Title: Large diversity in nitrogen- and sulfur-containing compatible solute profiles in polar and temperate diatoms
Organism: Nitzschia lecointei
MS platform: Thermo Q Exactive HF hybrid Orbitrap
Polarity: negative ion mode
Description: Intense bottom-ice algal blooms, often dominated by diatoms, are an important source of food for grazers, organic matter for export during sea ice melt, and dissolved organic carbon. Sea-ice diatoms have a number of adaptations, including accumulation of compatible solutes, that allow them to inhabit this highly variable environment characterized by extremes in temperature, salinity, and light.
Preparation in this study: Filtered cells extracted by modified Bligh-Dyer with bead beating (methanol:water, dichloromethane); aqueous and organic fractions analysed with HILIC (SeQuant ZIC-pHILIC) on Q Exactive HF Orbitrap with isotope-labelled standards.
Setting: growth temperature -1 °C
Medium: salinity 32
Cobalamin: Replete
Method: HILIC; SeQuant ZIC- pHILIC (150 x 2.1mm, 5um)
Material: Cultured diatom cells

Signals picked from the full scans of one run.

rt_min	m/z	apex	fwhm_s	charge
7.89	186.078	2.4e5	8	-
7.89	122.035	2.2e5	5	-
7.89	110.035	2.0e5	9	-
7.89	150.067	2.0e5	31	-
7.89	99.019	1.9e5	11	-
7.89	95.024	1.7e5	11	-
7.89	189.078	1.4e5	8	-
7.89	151.062	1.4e5	14	-
7.89	146.072	1.3e5	5	-
7.89	175.062	1.2e5	7	-
7.89	91.021	1.2e5	27	-
7.89	138.066	1.1e5	9	-
7.89	96.008	1.1e5	37	-
7.89	87.044	1.1e5	24	-
7.90	74.993	2.7e5	48	-
7.90	346.872	1.3e5	8	-
7.90	199.170	1.0e5	10	-
7.92	131.084	1.7e5	22	-
7.92	61.017	1.7e5	7	-
7.93	100.985	1.4e5	22	-
7.93	162.067	1.3e5	11	-
7.95	102.055	2.4e5	17	-
7.95	60.979	2.3e5	11	-
7.95	61.005	1.8e5	5	-
7.98	61.115	6.7e5	11	-
7.98	60.869	6.3e5	6	-
7.98	60.975	1.2e5	14	-
7.98	154.505	1.0e5	8	-
7.99	152.048	3.9e5	14	-
7.99	154.045	1.7e5	19	-
8.00	178.815	1.3e5	10	-
8.02	121.029	1.6e5	89	-
8.02	215.781	1.0e5	7	-
8.02	74.961	9.3e4	6	-
8.03	157.011	7.2e4	8	-
8.05	213.074	1.5e5	16	-
8.06	61.027	2.4e5	35	-
8.06	213.784	1.8e5	13	-
8.06	211.786	8.4e4	7	-
8.08	60.869	4.6e5	7	-
8.08	60.979	2.8e5	15	-
8.08	61.008	1.7e5	18	-
8.08	138.066	1.5e5	14	-
8.09	132.056	6.6e5	18	-
8.09	145.051	4.6e5	5	-
8.09	92.024	3.7e5	6	-
8.09	163.062	2.9e5	16	-
8.09	68.013	2.7e5	16	-
8.09	61.027	2.6e5	17	-
8.09	157.051	2.2e5	10	-
8.09	122.035	2.1e5	7	-
8.09	147.067	1.7e5	15	-
8.09	95.024	1.6e5	34	-
8.12	60.947	2.5e5	27	-
8.14	132.899	1.6e5	46	-
8.15	167.836	4.8e5	26	-
8.15	152.995	1.9e5	19	-
8.15	215.129	1.2e5	10	-
8.17	61.017	4.6e5	9	-
8.17	171.831	3.3e5	17	-
8.17	165.019	2.3e5	33	-
8.17	87.008	1.2e5	17	-
8.17	162.067	7.6e4	4	-
8.19	110.035	2.0e5	13	-
8.19	159.067	1.8e5	16	-
8.20	169.833	5.1e5	30	-
8.20	61.017	3.2e5	8	-
8.20	168.836	1.7e5	23	-
8.20	164.035	1.6e5	33	-
8.22	65.997	2.0e5	20	-
8.22	71.013	1.2e5	10	-
8.22	148.952	6.2e4	8	-
8.23	313.007	2.0e5	21	-
8.23	583.127	1.9e5	17	-
8.23	188.093	1.2e5	29	-
8.25	369.065	1.7e5	22	-
8.25	227.499	1.6e5	12	-
8.25	203.082	1.4e5	26	-
8.25	514.127	9.6e4	6	-
8.26	170.833	2.5e5	20	-
8.26	312.015	1.9e5	15	-
8.26	172.830	1.5e5	18	-
8.26	137.891	1.4e5	41	-
8.26	159.001	9.9e4	10	-
8.26	199.170	7.7e4	19	-
8.28	61.004	2.1e5	43	-
8.28	101.060	1.1e5	33	-
8.28	284.268	9.4e4	34	-
8.29	214.957	2.5e5	49	-
8.31	212.960	5.8e5	57	-
8.31	488.990	2.3e5	32	-
8.31	61.010	1.0e5	6	-
8.32	60.869	4.3e5	8	-
8.32	148.952	8.2e4	6	-
8.35	132.867	7.0e5	100	-
8.35	146.045	1.5e5	31	-
8.37	145.051	6.3e5	4	-
8.37	148.051	3.5e5	4	-
8.37	133.051	3.5e5	6	-
8.37	61.036	1.5e5	20	-
